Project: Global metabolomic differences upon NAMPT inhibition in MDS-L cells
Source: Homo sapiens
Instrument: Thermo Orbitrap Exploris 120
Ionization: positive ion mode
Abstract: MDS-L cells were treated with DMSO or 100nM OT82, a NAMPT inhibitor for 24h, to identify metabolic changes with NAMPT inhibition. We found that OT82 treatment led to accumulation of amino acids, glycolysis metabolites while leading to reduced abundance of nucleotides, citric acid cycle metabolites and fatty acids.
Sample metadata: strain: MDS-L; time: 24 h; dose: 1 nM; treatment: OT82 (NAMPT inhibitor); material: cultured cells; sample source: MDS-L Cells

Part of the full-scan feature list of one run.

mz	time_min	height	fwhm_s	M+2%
201.112	1.91	6.1e4	2	-
143.981	1.91	5.3e4	9	-
229.141	1.91	3.0e5	3	-
131.974	1.91	2.8e5	14	-
141.983	1.91	2.7e5	11	-
101.509	1.91	2.0e5	8	-
345.227	1.91	1.5e5	2	-
199.169	1.91	7.8e4	4	-
259.154	1.91	6.3e4	7	-
241.144	1.91	6.0e4	9	-
882.716	1.91	5.8e4	6	-
383.168	1.91	5.3e4	3	-
155.070	1.91	5.0e4	3	-
876.519	1.92	2.3e5	6	-
279.120	1.92	2.0e5	3	-
875.717	1.92	1.5e5	7	-
274.165	1.92	9.7e4	2	-
454.293	1.92	9.3e4	4	-
302.196	1.92	6.7e4	5	-
207.099	1.92	6.2e4	3	-
208.131	1.92	5.3e4	1	-
90.055	1.92	4.7e4	2	-
176.954	1.92	4.5e4	2	-
106.086	1.92	3.7e4	3	-
112.520	1.92	4.9e5	9	-
186.981	1.92	4.0e5	13	-
875.917	1.92	3.2e5	6	-
90.008	1.92	1.9e5	2	-
239.089	1.92	1.8e5	3	-
132.035	1.92	1.3e5	5	-
293.136	1.92	1.0e5	7	-
879.116	1.92	9.5e4	5	-
105.520	1.92	5.0e4	8	-
876.318	1.93	3.3e5	7	-
331.209	1.93	1.9e5	2	-
167.999	1.93	1.9e5	14	-
140.996	1.93	1.4e5	12	-
107.071	1.93	1.2e5	2	-
309.227	1.93	1.0e5	2	-
116.524	1.93	1.0e5	9	-
882.314	1.93	7.4e4	5	-
281.136	1.93	6.2e4	3	-
89.060	1.93	5.3e4	2	-
163.133	1.93	4.9e5	3	-
251.125	1.93	1.4e5	4	-
153.091	1.93	9.0e4	3	-
309.131	1.93	7.2e4	5	-
195.138	1.93	5.3e4	4	-
177.127	1.93	4.8e4	1	-
142.123	1.93	4.2e4	2	-
102.509	1.93	3.8e4	2	-
193.122	1.93	3.6e4	2	-
876.118	1.93	4.3e5	6	-
145.122	1.93	1.8e5	2	-
347.231	1.93	1.7e5	1	-
279.156	1.93	1.6e5	5	-
184.002	1.93	1.2e5	12	-
267.120	1.93	1.1e5	6	-
181.988	1.93	1.0e5	9	-
167.107	1.93	7.6e4	8	-
325.249	1.93	6.4e4	1	-
290.196	1.93	5.9e4	3	-
351.142	1.93	5.3e4	6	-
197.117	1.93	4.5e4	4	-
212.165	1.94	3.4e5	1	-
544.340	1.94	2.2e5	3	-
367.209	1.94	2.1e5	3	-
90.008	1.94	2.0e5	3	-
252.157	1.94	1.8e5	2	-
199.094	1.94	1.6e5	2	-
257.136	1.94	1.1e5	2	-
207.159	1.94	9.5e4	3	-
227.128	1.94	7.7e4	7	-
425.138	1.94	7.7e4	2	-
882.114	1.94	4.9e4	1	-
179.064	1.94	3.9e4	2	-
251.162	1.94	4.8e5	2	-
132.531	1.94	4.6e5	12	-
211.169	1.94	1.4e5	2	-
327.217	1.94	1.2e5	2	-
120.526	1.94	8.1e4	9	-
882.515	1.94	7.3e4	6	-
283.153	1.94	5.8e4	5	-
839.863	1.94	4.4e4	2	-
839.461	1.94	4.3e4	4	-
217.105	1.94	3.2e4	2	-
195.993	1.95	2.8e5	15	-
130.522	1.95	2.5e5	12	-
114.017	1.95	1.8e5	10	-
307.152	1.95	8.6e4	7	-
413.266	1.95	8.2e4	8	-
371.241	1.95	8.0e4	2	-
113.518	1.95	6.8e4	6	-
349.259	1.95	6.3e4	2	-
185.989	1.95	6.1e4	8	-
239.164	1.95	5.3e4	9	-
233.078	1.95	3.4e5	2	-
353.157	1.95	2.1e5	4	-
698.390	1.95	1.4e5	1	-
876.919	1.95	9.7e4	5	-
111.081	1.95	8.1e4	7	-
217.081	1.95	7.7e4	2	-
249.110	1.95	6.8e4	5	-
223.131	1.95	6.3e4	3	-
133.033	1.95	6.1e4	8	-
268.063	1.95	5.7e4	1	-
135.970	1.95	5.1e4	5	-
285.170	1.95	4.7e4	3	-
114.965	1.95	4.2e4	4	-
129.128	1.96	3.1e5	2	-
522.356	1.96	2.7e5	4	-
296.256	1.96	1.7e5	1	-
365.193	1.96	1.0e5	16	-
323.147	1.96	9.6e4	9	-
153.993	1.96	9.2e4	9	-
365.157	1.96	8.9e4	6	-
111.117	1.96	8.2e4	2	-
142.991	1.96	6.7e4	8	-
270.063	1.96	5.5e4	1	-
281.172	1.96	4.8e4	4	-
185.997	1.96	4.6e4	8	-
407.168	1.96	4.4e4	2	-
205.060	1.96	2.7e5	2	-
301.285	1.96	2.4e5	2	-
209.013	1.96	1.6e5	12	-
281.139	1.96	1.6e5	2	-
68.993	1.96	1.4e5	7	-
303.120	1.96	1.3e5	3	-
239.127	1.96	6.5e4	5	-
353.194	1.96	4.7e4	3	-
110.009	1.96	4.1e4	4	-
216.530	1.97	4.6e5	2	-
295.151	1.97	1.9e5	4	-
165.991	1.97	1.7e5	9	-
216.196	1.97	1.3e5	1	-
401.266	1.97	1.1e5	9	-
179.107	1.97	1.1e5	3	-
204.022	1.97	9.9e4	2	-
812.673	1.97	7.4e4	8	-
373.062	1.97	7.4e4	2	-
256.556	1.97	7.3e4	2	-
195.016	1.97	6.9e4	2	-
238.041	1.97	6.3e4	2	-
369.189	1.97	6.1e4	10	-
318.300	1.97	6.0e4	2	-
188.979	1.97	5.5e4	10	-
732.610	1.97	5.1e4	8	-
395.204	1.97	4.2e4	4	-
119.514	1.97	4.2e4	4	-
181.014	1.97	4.1e4	6	-
123.081	1.97	3.8e4	6	-
207.018	1.97	4.4e5	12	-
379.070	1.97	3.8e5	2	-
222.146	1.97	2.7e5	2	-
217.527	1.97	2.0e5	2	-
237.043	1.97	1.7e5	2	-
298.016	1.97	1.4e5	2	-
435.031	1.97	1.2e5	2	-
380.164	1.97	1.2e5	2	-
383.204	1.97	1.1e5	10	-
734.567	1.97	1.1e5	4	-
478.058	1.97	9.8e4	2	-
352.133	1.97	9.5e4	2	-
114.037	1.97	9.4e4	2	-
466.329	1.97	9.2e4	6	-
447.057	1.97	9.2e4	2	-
437.030	1.97	8.2e4	2	-
149.988	1.97	7.2e4	6	-
235.544	1.97	7.0e4	1	-
215.128	1.97	6.9e4	5	-
354.932	1.97	5.4e4	8	-
346.222	1.97	5.4e4	4	-
318.191	1.97	4.5e4	2	-
437.215	1.97	4.4e4	3	-
730.433	1.97	4.1e4	1	-
360.238	1.97	3.7e4	2	-
480.309	1.98	4.3e5	3	-
362.217	1.98	2.5e5	2	-
200.164	1.98	1.9e5	2	-
207.124	1.98	8.5e4	2	-
393.330	1.98	8.3e4	2	-
224.988	1.98	7.5e4	14	-
455.225	1.98	6.9e4	2	-
183.988	1.98	6.4e4	7	-
141.091	1.98	6.1e4	10	-
421.183	1.98	6.1e4	5	-
397.238	1.98	5.1e4	5	-
153.127	1.98	4.6e4	3	-
193.122	1.98	4.6e4	2	-
161.096	1.98	4.5e4	2	-
119.014	1.98	2.9e5	14	-
400.764	1.98	2.2e5	8	-
87.081	1.98	1.3e5	3	-
140.068	1.98	1.2e5	15	-
385.184	1.98	1.1e5	3	-
389.251	1.98	9.7e4	2	-
269.139	1.98	9.7e4	7	-
167.986	1.98	7.4e4	9	-
221.115	1.98	7.0e4	4	-
349.162	1.98	6.4e4	8	-
